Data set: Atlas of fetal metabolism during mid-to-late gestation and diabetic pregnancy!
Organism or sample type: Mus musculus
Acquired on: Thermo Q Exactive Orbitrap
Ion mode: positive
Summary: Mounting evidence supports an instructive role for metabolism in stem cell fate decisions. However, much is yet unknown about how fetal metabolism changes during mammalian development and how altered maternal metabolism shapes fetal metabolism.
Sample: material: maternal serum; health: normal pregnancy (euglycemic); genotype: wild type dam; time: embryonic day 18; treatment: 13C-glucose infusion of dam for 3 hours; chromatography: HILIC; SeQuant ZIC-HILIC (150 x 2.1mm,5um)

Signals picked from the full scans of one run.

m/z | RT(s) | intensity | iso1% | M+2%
434.332 | 353 | 1.5e4 | - | -
116.054 | 356 | 3.2e5 | 9 | 5
160.096 | 356 | 1.9e5 | - | -
116.089 | 356 | 1.9e5 | - | -
354.200 | 356 | 9.4e4 | 16 | -
211.104 | 356 | 9.4e4 | - | -
219.133 | 356 | 6.9e4 | - | -
227.138 | 356 | 5.9e4 | - | -
785.257 | 356 | 3.8e4 | - | -
113.107 | 356 | 2.4e4 | - | -
113.035 | 356 | 2.3e4 | - | -
434.036 | 356 | 2.3e4 | - | -
126.102 | 356 | 2.3e4 | - | -
382.124 | 356 | 2.2e4 | - | -
201.111 | 356 | 1.5e4 | - | -
138.052 | 359 | 3.1e5 | 8 | -
968.359 | 359 | 8.6e4 | - | -
729.241 | 359 | 6.5e4 | 44 | -
160.034 | 359 | 6.5e4 | - | -
81.248 | 359 | 3.3e4 | - | -
154.026 | 359 | 3.0e4 | - | -
253.115 | 359 | 2.5e4 | - | -
214.118 | 359 | 2.3e4 | - | -
302.158 | 359 | 2.2e4 | - | -
306.024 | 359 | 1.8e4 | - | -
619.160 | 359 | 1.4e4 | - | -
117.068 | 362 | 3.0e5 | - | -
116.087 | 362 | 3.0e5 | - | -
970.252 | 362 | 2.5e5 | 128 | -
116.052 | 362 | 2.2e5 | 12 | -
968.805 | 362 | 1.3e5 | - | -
748.226 | 362 | 1.1e5 | 54 | -
117.059 | 362 | 8.2e4 | - | -
286.175 | 362 | 8.1e4 | - | -
969.028 | 362 | 6.7e4 | 93 | -
182.071 | 362 | 6.0e4 | - | -
309.146 | 362 | 5.9e4 | - | -
969.138 | 362 | 5.1e4 | - | -
133.021 | 362 | 3.5e4 | - | -
90.092 | 362 | 2.9e4 | - | -
217.117 | 362 | 2.3e4 | - | -
273.107 | 362 | 2.2e4 | - | -
452.320 | 362 | 1.4e4 | - | -
229.154 | 365 | 3.7e5 | 13 | -
116.036 | 365 | 3.0e5 | - | -
116.076 | 365 | 2.6e5 | - | -
116.079 | 365 | 1.4e5 | - | -
182.055 | 365 | 1.3e5 | - | -
297.143 | 365 | 7.3e4 | - | -
133.043 | 365 | 5.6e4 | - | -
968.247 | 365 | 5.5e4 | 201 | -
190.143 | 365 | 5.3e4 | - | -
133.101 | 365 | 5.2e4 | - | -
290.158 | 365 | 3.2e4 | - | -
225.086 | 365 | 2.8e4 | - | -
174.148 | 365 | 2.6e4 | - | -
152.128 | 365 | 2.2e4 | - | -
206.066 | 365 | 1.8e4 | - | -
155.042 | 369 | 3.3e5 | - | -
970.363 | 369 | 2.9e5 | 93 | -
204.062 | 369 | 2.5e5 | - | -
226.044 | 369 | 2.0e5 | - | -
250.050 | 369 | 1.8e5 | 9 | -
147.043 | 369 | 1.6e5 | - | -
90.055 | 369 | 1.6e5 | - | -
119.049 | 369 | 1.4e5 | - | -
123.044 | 369 | 1.3e5 | - | -
970.142 | 369 | 1.1e5 | 265 | -
182.145 | 369 | 1.1e5 | - | -
971.477 | 369 | 7.7e4 | 34 | 49
971.589 | 369 | 7.4e4 | - | -
875.032 | 369 | 6.4e4 | - | -
971.922 | 369 | 6.0e4 | 93 | -
220.036 | 369 | 5.4e4 | - | -
874.432 | 369 | 5.0e4 | - | -
969.363 | 369 | 4.8e4 | - | -
157.097 | 369 | 4.4e4 | - | -
819.229 | 369 | 3.9e4 | 55 | -
874.530 | 369 | 3.7e4 | - | -
134.057 | 369 | 3.4e4 | - | -
182.091 | 369 | 3.3e4 | - | -
498.279 | 369 | 3.0e4 | - | -
873.426 | 369 | 2.9e4 | - | -
437.131 | 369 | 2.6e4 | - | -
797.247 | 372 | 3.5e5 | 50 | 17
143.081 | 372 | 3.4e5 | - | -
254.122 | 372 | 1.3e5 | - | -
314.133 | 372 | 1.2e5 | - | -
968.472 | 372 | 1.2e5 | 25 | -
279.100 | 372 | 9.9e4 | - | -
968.697 | 372 | 9.5e4 | - | -
363.153 | 372 | 6.8e4 | - | -
180.068 | 372 | 6.6e4 | - | -
364.090 | 372 | 6.3e4 | - | -
873.327 | 372 | 5.7e4 | 71 | 88
175.057 | 372 | 5.6e4 | - | -
445.163 | 372 | 4.5e4 | - | -
133.077 | 372 | 4.5e4 | - | -
183.077 | 372 | 4.1e4 | - | -
873.629 | 372 | 4.0e4 | - | -
171.016 | 372 | 3.4e4 | - | -
696.387 | 372 | 2.9e4 | - | -
416.026 | 372 | 2.8e4 | - | -
169.122 | 372 | 2.8e4 | - | -
203.102 | 372 | 2.4e4 | - | -
795.251 | 372 | 2.3e4 | - | -
333.167 | 375 | 3.5e5 | 14 | -
161.091 | 375 | 2.9e5 | 21 | -
393.167 | 375 | 1.9e5 | 15 | -
160.155 | 375 | 1.5e5 | - | -
162.059 | 375 | 1.4e5 | - | -
182.106 | 375 | 1.2e5 | - | -
971.143 | 375 | 1.1e5 | - | -
971.254 | 375 | 9.5e4 | - | -
162.083 | 375 | 8.6e4 | - | -
876.232 | 375 | 8.3e4 | - | -
875.631 | 375 | 8.2e4 | 84 | -
876.032 | 375 | 7.3e4 | - | -
236.123 | 375 | 5.8e4 | - | -
876.734 | 375 | 3.6e4 | - | -
160.118 | 375 | 3.6e4 | - | -
231.062 | 375 | 3.1e4 | - | -
874.230 | 375 | 2.9e4 | - | -
182.113 | 375 | 2.7e4 | - | -
162.143 | 375 | 2.6e4 | - | -
182.097 | 375 | 2.5e4 | - | -
163.109 | 378 | 1.2e5 | - | -
182.016 | 378 | 8.8e4 | - | -
161.130 | 378 | 7.1e4 | - | -
873.727 | 378 | 6.4e4 | - | -
174.033 | 378 | 5.3e4 | - | -
236.072 | 378 | 4.3e4 | - | -
874.027 | 378 | 4.1e4 | - | -
875.430 | 378 | 3.8e4 | 168 | -
206.044 | 378 | 3.7e4 | - | -
146.980 | 378 | 3.3e4 | - | -
212.115 | 378 | 3.0e4 | - | -
178.035 | 378 | 1.7e4 | - | -
162.166 | 381 | 2.6e5 | - | -
162.091 | 381 | 1.9e5 | - | -
188.034 | 381 | 1.3e5 | - | -
160.186 | 381 | 1.2e5 | - | -
213.063 | 381 | 9.4e4 | - | -
160.112 | 381 | 8.8e4 | - | -
175.168 | 381 | 6.7e4 | - | -
225.120 | 381 | 3.9e4 | - | -
213.084 | 381 | 3.7e4 | - | -
201.123 | 381 | 3.3e4 | - | -
261.120 | 381 | 3.3e4 | - | -
382.199 | 381 | 2.8e4 | - | -
116.143 | 381 | 2.8e4 | - | -
181.008 | 381 | 2.7e4 | - | -
173.055 | 381 | 2.5e4 | - | -
144.101 | 385 | 3.1e5 | - | -
163.053 | 385 | 3.0e5 | 7 | -
162.087 | 385 | 1.4e5 | - | -
247.128 | 385 | 1.3e5 | - | -
386.194 | 385 | 6.5e4 | - | -
176.105 | 385 | 6.1e4 | - | -
385.127 | 385 | 5.8e4 | - | -
656.167 | 385 | 5.1e4 | - | -
307.112 | 385 | 2.7e4 | - | -
719.237 | 388 | 8.2e4 | 45 | -
175.083 | 388 | 5.1e4 | - | -
276.143 | 388 | 4.6e4 | - | -
260.073 | 388 | 4.1e4 | - | -
170.042 | 388 | 3.8e4 | - | -
281.163 | 388 | 2.4e4 | - | -
396.915 | 388 | 2.3e4 | - | -
148.060 | 392 | 3.0e5 | - | -
147.022 | 392 | 9.7e4 | - | -
212.104 | 392 | 6.9e4 | - | -
158.117 | 392 | 6.6e4 | - | -
192.122 | 392 | 5.8e4 | - | -
133.097 | 392 | 3.6e4 | - | -
129.066 | 392 | 3.3e4 | - | -
315.157 | 395 | 2.6e5 | - | -
149.128 | 395 | 2.1e5 | - | -
755.214 | 395 | 1.1e5 | - | -
262.128 | 395 | 8.9e4 | - | -
247.057 | 395 | 6.7e4 | - | -
419.136 | 395 | 6.6e4 | - | -
342.201 | 395 | 5.3e4 | - | -
259.104 | 395 | 3.7e4 | - | -
757.212 | 395 | 3.3e4 | - | -
104.099 | 395 | 3.0e4 | - | -
156.102 | 395 | 2.6e4 | - | -
259.137 | 398 | 7.8e4 | - | -
185.055 | 398 | 7.0e4 | - | -
361.170 | 398 | 6.3e4 | - | -
674.132 | 398 | 6.0e4 | - | -
191.017 | 398 | 2.7e4 | - | -
127.050 | 402 | 1.9e5 | - | -
199.036 | 402 | 1.6e5 | - | -
363.064 | 402 | 1.3e5 | - | -
413.095 | 402 | 1.1e5 | - | -
168.076 | 402 | 8.1e4 | - | -
220.081 | 402 | 6.0e4 | - | -
318.937 | 402 | 5.9e4 | - | -
315.079 | 402 | 5.4e4 | - | -
